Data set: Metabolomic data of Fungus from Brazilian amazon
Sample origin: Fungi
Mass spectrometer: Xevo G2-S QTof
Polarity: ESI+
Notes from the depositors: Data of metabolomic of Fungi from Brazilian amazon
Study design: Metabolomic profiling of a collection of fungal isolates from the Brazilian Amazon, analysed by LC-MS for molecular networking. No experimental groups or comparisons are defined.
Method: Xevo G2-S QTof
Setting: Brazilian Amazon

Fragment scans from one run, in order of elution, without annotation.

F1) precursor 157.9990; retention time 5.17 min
102.012 ... 434 / 102.033 ... 999 / 106.992 ... 269 / 110.018 ... 761 / 111.019 ... 764 / 111.038 ... 336 / 112.015 ... 236 / 113.961 ... 187 / 115.053 ... 260 / 120.022 ... 574 / 125.985 ... 494 / 128.949 ... 327 / 129.067 ... 129 / 130.006 ... 335 / 141.957 ... 250 / 143.039 ... 114 / 145.096 ... 111 / 158.002 ... 412

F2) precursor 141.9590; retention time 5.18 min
100.955 ... 61 / 102.012 ... 603 / 103.051 ... 10 / 103.955 ... 16 / 113.966 ... 17 / 116.064 ... 15 / 117.070 ... 21 / 118.965 ... 35 / 120.023 ... 999 / 123.052 ... 10 / 129.068 ... 14 / 136.021 ... 10

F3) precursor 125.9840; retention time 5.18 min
100.956 ... 44 / 102.010 ... 58 / 102.015 ... 116 / 102.034 ... 49 / 102.039 ... 75 / 102.047 ... 66 / 103.023 ... 47 / 109.966 ... 55 / 111.036 ... 75 / 111.043 ... 68 / 117.064 ... 55 / 120.022 ... 999

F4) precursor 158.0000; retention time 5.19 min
102.010 ... 228 / 102.032 ... 999 / 105.067 ... 104 / 110.018 ... 862 / 111.018 ... 921 / 111.036 ... 178 / 112.017 ... 419 / 113.961 ... 108 / 115.054 ... 101 / 120.021 ... 544 / 125.985 ... 427 / 128.059 ... 196 / 128.949 ... 205 / 129.068 ... 88 / 130.007 ... 246 / 141.955 ... 158 / 143.036 ... 124 / 157.999 ... 230

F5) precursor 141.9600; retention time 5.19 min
100.956 ... 55 / 102.011 ... 537 / 103.015 ... 16 / 113.960 ... 14 / 117.070 ... 27 / 118.967 ... 31 / 120.022 ... 999 / 121.025 ... 12 / 122.016 ... 24 / 128.059 ... 16 / 129.071 ... 10

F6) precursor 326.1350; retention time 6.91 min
102.016 ... 164 / 102.035 ... 999 / 110.021 ... 863 / 111.021 ... 981 / 111.041 ... 207 / 112.019 ... 303 / 115.054 ... 280 / 121.066 ... 333 / 125.989 ... 239 / 128.063 ... 373 / 129.071 ... 197 / 141.072 ... 265 / 143.088 ... 174 / 156.095 ... 322 / 165.072 ... 214 / 166.079 ... 143 / 167.085 ... 180 / 179.088 ... 175

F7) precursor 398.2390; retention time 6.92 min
150.091 ... 25 / 175.149 ... 12 / 196.099 ... 284 / 197.103 ... 35 / 198.105 ... 6 / 203.144 ... 36 / 322.181 ... 10 / 325.182 ... 6 / 340.196 ... 7 / 350.178 ... 29 / 351.180 ... 6 / 366.174 ... 24 / 368.188 ... 62 / 369.193 ... 11 / 382.166 ... 6 / 382.204 ... 9 / 386.119 ... 7 / 398.237 ... 999

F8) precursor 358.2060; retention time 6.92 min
119.086 ... 256 / 121.066 ... 798 / 143.087 ... 207 / 147.081 ... 999 / 148.085 ... 194 / 171.082 ... 163 / 171.118 ... 247 / 192.066 ... 715 / 199.113 ... 652 / 200.119 ... 262 / 227.108 ... 679 / 237.128 ... 264 / 255.139 ... 231 / 280.135 ... 168 / 298.147 ... 988 / 299.149 ... 286 / 308.129 ... 359 / 326.141 ... 665

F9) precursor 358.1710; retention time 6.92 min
119.087 ... 458 / 121.066 ... 999 / 133.065 ... 87 / 135.081 ... 105 / 143.087 ... 236 / 147.082 ... 368 / 156.095 ... 149 / 157.102 ... 108 / 159.082 ... 123 / 171.083 ... 88 / 171.118 ... 227 / 172.088 ... 95 / 181.105 ... 82 / 185.099 ... 119 / 199.114 ... 343 / 200.120 ... 173 / 227.110 ... 162 / 298.149 ... 87

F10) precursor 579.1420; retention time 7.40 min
135.076 ... 6 / 330.905 ... 6 / 337.188 ... 5 / 501.114 ... 28 / 502.118 ... 16 / 519.121 ... 5 / 521.630 ... 5 / 547.119 ... 23 / 561.131 ... 126 / 562.138 ... 58 / 565.090 ... 18 / 579.143 ... 999

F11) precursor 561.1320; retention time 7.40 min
183.065 ... 81 / 195.118 ... 48 / 201.126 ... 50 / 247.126 ... 64 / 352.089 ... 58 / 377.057 ... 117 / 377.070 ... 76 / 459.107 ... 75 / 473.123 ... 130 / 483.108 ... 129 / 487.101 ... 264 / 488.107 ... 89 / 501.116 ... 454 / 502.121 ... 108 / 503.130 ... 55 / 515.131 ... 50 / 533.146 ... 83 / 561.137 ... 999

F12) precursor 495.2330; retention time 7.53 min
116.066 ... 7 / 203.136 ... 11 / 247.098 ... 5 / 293.100 ... 56 / 294.100 ... 10 / 318.190 ... 21 / 395.197 ... 6 / 464.221 ... 10 / 495.226 ... 999

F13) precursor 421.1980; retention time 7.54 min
130.058 ... 211 / 132.075 ... 56 / 159.083 ... 142 / 173.098 ... 54 / 187.078 ... 98 / 188.060 ... 371 / 189.066 ... 62 / 198.119 ... 297 / 199.121 ... 78 / 205.088 ... 245 / 256.122 ... 61 / 307.130 ... 999 / 308.133 ... 226 / 319.128 ... 50 / 321.142 ... 72 / 335.121 ... 68 / 353.133 ... 175 / 375.187 ... 48
